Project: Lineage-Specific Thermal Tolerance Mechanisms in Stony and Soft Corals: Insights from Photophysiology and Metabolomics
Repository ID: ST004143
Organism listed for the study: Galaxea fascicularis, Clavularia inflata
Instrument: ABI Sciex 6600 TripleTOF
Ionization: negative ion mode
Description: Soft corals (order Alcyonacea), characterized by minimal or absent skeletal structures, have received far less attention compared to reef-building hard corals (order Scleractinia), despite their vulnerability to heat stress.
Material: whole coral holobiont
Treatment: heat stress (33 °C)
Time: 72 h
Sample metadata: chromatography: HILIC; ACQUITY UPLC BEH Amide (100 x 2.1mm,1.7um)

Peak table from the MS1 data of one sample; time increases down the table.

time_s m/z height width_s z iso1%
371 957.849 1.6e6 6 - -
371 893.389 1.6e6 5 2 87
371 354.016 1.6e6 7 - -
371 852.387 1.5e6 4 2 66
371 1023.906 1.5e6 4 - -
371 82.112 1.5e6 4 - -
371 642.912 1.5e6 7 - -
371 1162.858 1.4e6 6 - -
371 1011.925 1.4e6 5 - -
371 877.443 1.4e6 3 - -
371 979.949 1.4e6 5 - -
371 977.845 1.4e6 7 - -
371 209.004 1.4e6 7 - -
371 781.863 1.4e6 5 - -
371 917.942 1.3e6 3 - -
371 1004.411 1.3e6 4 - -
371 969.830 1.3e6 7 - -
371 725.418 1.3e6 5 - -
371 954.387 1.2e6 5 - -
371 452.014 1.2e6 5 - -
371 288.008 1.2e6 8 - -
371 1085.914 1.1e6 3 - -
371 664.419 1.1e6 6 - -
371 314.969 1.1e6 7 - -
371 167.007 1.1e6 6 - -
371 436.019 1.1e6 7 - -
371 928.829 1.1e6 7 - -
371 272.013 1.0e6 7 - -
371 995.388 1.0e6 4 - -
371 374.005 1.0e6 4 - -
371 936.844 9.8e5 6 - -
371 75.663 9.8e5 6 - -
371 946.370 9.1e5 6 - -
371 1007.370 9.0e5 3 - -
371 534.015 8.3e5 5 - -
371 1069.376 8.3e5 7 - -
371 684.417 8.2e5 6 - -
371 77.444 7.9e5 4 - -
371 84.774 7.8e5 5 - -
371 850.875 7.5e5 7 - -
